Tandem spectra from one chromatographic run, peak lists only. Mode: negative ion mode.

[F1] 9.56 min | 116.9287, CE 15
| m/z | rel. int. |
|---|---|
| 116.9290 | 71 |
| 103.1110 | 12 |
| 102.1000 | 25 |
| 99.9244 | 100 |
| 84.8739 | 15 |
| 75.9108 | 11 |
| 65.8997 | 16 |
| 65.0948 | 19 |
| 64.0218 | 44 |
| 63.9634 | 25 |

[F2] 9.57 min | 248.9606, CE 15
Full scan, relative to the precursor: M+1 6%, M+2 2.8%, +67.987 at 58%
| m/z | rel. int. |
|---|---|
| 236.1215 | 24 |
| 232.8291 | 25 |
| 179.0693 | 36 |
| 159.8921 | 39 |
| 148.9034 | 28 |
| 112.9857 | 55 |
| 110.0967 | 33 |
| 95.0256 | 100 |
| 94.1029 | 33 |

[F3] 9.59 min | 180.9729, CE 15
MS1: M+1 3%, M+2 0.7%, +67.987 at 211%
| m/z | rel. int. |
|---|---|
| 109.0181 | 90 |
| 99.9235 | 100 |

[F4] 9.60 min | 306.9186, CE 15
| m/z | rel. int. |
|---|---|
| 241.2125 | 41 |
| 238.8353 | 100 |
| 222.0657 | 33 |
| 199.1724 | 32 |
| 183.0138 | 31 |
| 149.0438 | 33 |
| 138.0241 | 31 |
| 102.9567 | 29 |
| 96.9578 | 43 |
| 90.0275 | 27 |

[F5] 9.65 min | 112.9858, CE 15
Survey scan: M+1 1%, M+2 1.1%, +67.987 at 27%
| m/z | rel. int. |
|---|---|
| 100.1420 | 7 |
| 99.9270 | 100 |
| 97.9308 | 10 |
| 73.0990 | 27 |
| 68.6209 | 12 |
| 67.2588 | 15 |
| 50.5384 | 12 |

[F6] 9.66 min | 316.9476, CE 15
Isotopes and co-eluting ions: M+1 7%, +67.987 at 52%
| m/z | rel. int. |
|---|---|
| 297.0582 | 42 |
| 276.1237 | 57 |
| 199.8495 | 100 |
| 118.9914 | 49 |
| 116.9303 | 66 |
| 116.9262 | 89 |
| 112.9845 | 51 |
| 99.9266 | 64 |
| 92.9211 | 47 |
| 87.0447 | 47 |

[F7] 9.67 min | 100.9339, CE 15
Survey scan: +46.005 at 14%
| m/z | rel. int. |
|---|---|
| 100.9334 | 55 |
| 99.9249 | 100 |

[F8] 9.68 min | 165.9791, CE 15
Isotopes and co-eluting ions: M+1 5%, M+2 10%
| m/z | rel. int. |
|---|---|
| 165.9777 | 100 |
| 135.0088 | 19 |

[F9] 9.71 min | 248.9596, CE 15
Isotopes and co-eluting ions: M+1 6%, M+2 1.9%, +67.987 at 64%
| m/z | rel. int. |
|---|---|
| 184.0103 | 44 |
| 163.9671 | 46 |
| 159.8942 | 71 |
| 156.0583 | 88 |
| 149.0250 | 44 |
| 138.8896 | 63 |
| 114.9320 | 100 |
| 99.9270 | 63 |

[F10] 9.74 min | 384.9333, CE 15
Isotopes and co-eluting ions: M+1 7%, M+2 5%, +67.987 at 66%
| m/z | rel. int. |
|---|---|
| 339.1955 | 40 |
| 303.8065 | 46 |
| 216.8551 | 100 |
| 206.9010 | 88 |
| 177.1068 | 38 |
| 148.0535 | 40 |
| 146.9382 | 44 |
| 112.9858 | 56 |
| 104.0505 | 98 |
| 92.9157 | 69 |

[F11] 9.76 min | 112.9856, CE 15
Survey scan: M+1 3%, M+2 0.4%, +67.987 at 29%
| m/z | rel. int. |
|---|---|
| 108.0390 | 16 |
| 100.0429 | 14 |
| 99.9254 | 100 |
| 97.9328 | 20 |
| 74.9103 | 15 |
| 61.9069 | 17 |

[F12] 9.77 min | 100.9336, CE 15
| m/z | rel. int. |
|---|---|
| 84.9295 | 86 |
| 53.4761 | 100 |

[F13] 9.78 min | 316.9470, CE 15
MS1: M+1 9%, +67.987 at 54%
| m/z | rel. int. |
|---|---|
| 272.2292 | 57 |
| 233.0453 | 57 |
| 206.8993 | 100 |
| 202.0463 | 57 |
| 180.8983 | 32 |
| 177.8936 | 43 |
| 138.9090 | 81 |
| 116.9287 | 87 |
| 65.0135 | 42 |

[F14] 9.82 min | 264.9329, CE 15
| m/z | rel. int. |
|---|---|
| 251.0658 | 28 |
| 206.9384 | 28 |
| 205.9374 | 100 |
| 191.9422 | 22 |
| 177.9432 | 27 |
| 166.9787 | 21 |
| 165.9793 | 61 |
| 131.8810 | 22 |
| 115.8996 | 17 |
| 96.9610 | 98 |

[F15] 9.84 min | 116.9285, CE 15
| m/z | rel. int. |
|---|---|
| 116.9281 | 82 |
| 108.0447 | 18 |
| 107.9243 | 9 |
| 105.9246 | 29 |
| 99.9252 | 100 |
| 95.8842 | 13 |
| 77.9440 | 23 |

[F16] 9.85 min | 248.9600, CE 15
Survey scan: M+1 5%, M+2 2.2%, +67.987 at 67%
| m/z | rel. int. |
|---|---|
| 246.9306 | 45 |
| 232.8315 | 61 |
| 230.8350 | 100 |
| 116.9290 | 52 |
| 98.9414 | 70 |
| 57.9180 | 42 |

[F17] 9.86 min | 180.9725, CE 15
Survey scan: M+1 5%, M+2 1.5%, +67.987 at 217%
| m/z | rel. int. |
|---|---|
| 150.0034 | 100 |
| 115.0390 | 45 |

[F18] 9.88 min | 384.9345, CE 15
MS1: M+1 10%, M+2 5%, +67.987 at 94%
| m/z | rel. int. |
|---|---|
| 300.8114 | 25 |
| 298.8051 | 28 |
| 284.7980 | 45 |
| 270.3085 | 40 |
| 238.8376 | 29 |
| 206.8999 | 83 |
| 157.0515 | 39 |
| 141.9361 | 43 |
| 116.9293 | 21 |
| 112.9871 | 100 |

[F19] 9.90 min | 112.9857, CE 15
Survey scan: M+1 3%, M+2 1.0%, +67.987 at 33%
| m/z | rel. int. |
|---|---|
| 100.0844 | 59 |
| 99.9357 | 69 |
| 99.9255 | 92 |
| 97.9309 | 90 |
| 86.0826 | 100 |
| 85.0049 | 77 |
| 67.0579 | 85 |
| 58.9037 | 46 |

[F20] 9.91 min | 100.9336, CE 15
| m/z | rel. int. |
|---|---|
| 100.9348 | 100 |
| 84.9299 | 16 |

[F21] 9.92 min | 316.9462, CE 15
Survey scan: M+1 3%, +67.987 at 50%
| m/z | rel. int. |
|---|---|
| 298.8015 | 55 |
| 227.0344 | 30 |
| 206.8928 | 20 |
| 194.8642 | 49 |
| 189.1148 | 55 |
| 117.1552 | 44 |
| 116.9287 | 100 |
| 115.9209 | 25 |
| 112.9839 | 25 |
| 99.9249 | 27 |

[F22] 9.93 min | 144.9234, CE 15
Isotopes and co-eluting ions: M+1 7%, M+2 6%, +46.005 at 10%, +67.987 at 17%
| m/z | rel. int. |
|---|---|
| 100.9262 | 100 |

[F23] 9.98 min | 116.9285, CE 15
| m/z | rel. int. |
|---|---|
| 116.9266 | 11 |
| 101.9223 | 11 |
| 99.9249 | 100 |
| 90.9348 | 13 |
| 67.9734 | 11 |
| 59.0308 | 15 |
| 55.9942 | 11 |
| 55.9821 | 11 |

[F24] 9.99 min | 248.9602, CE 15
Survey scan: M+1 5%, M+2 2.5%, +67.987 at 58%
| m/z | rel. int. |
|---|---|
| 200.8852 | 100 |
| 165.9774 | 54 |
| 135.9517 | 78 |
| 135.9298 | 78 |

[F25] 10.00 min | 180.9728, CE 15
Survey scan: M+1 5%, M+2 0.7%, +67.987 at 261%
| m/z | rel. int. |
|---|---|
| 109.6893 | 100 |

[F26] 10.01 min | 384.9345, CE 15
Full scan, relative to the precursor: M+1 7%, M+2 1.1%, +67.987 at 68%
| m/z | rel. int. |
|---|---|
| 341.7351 | 49 |
| 339.2021 | 47 |
| 296.1638 | 71 |
| 235.0354 | 55 |
| 204.9085 | 47 |
| 190.9286 | 65 |
| 188.9823 | 47 |
| 119.9454 | 39 |
| 112.9845 | 71 |
| 99.9250 | 100 |

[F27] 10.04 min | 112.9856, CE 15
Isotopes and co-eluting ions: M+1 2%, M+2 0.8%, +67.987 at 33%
| m/z | rel. int. |
|---|---|
| 99.9254 | 100 |
| 85.4214 | 14 |
| 79.4268 | 17 |
| 67.8215 | 12 |

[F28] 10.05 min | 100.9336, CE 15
| m/z | rel. int. |
|---|---|
| 69.0374 | 100 |

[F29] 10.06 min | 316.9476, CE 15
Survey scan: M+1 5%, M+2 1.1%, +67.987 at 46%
| m/z | rel. int. |
|---|---|
| 206.8947 | 36 |
| 199.8515 | 52 |
| 181.9903 | 38 |
| 136.8924 | 38 |
| 126.9002 | 81 |
| 116.9266 | 76 |
| 112.9846 | 100 |

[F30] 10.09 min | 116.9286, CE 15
| m/z | rel. int. |
|---|---|
| 116.9288 | 87 |
| 100.9347 | 12 |
| 99.9262 | 100 |
| 88.9854 | 34 |
| 74.9800 | 9 |
| 63.9502 | 12 |

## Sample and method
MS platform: Waters SYNAPT G2-S
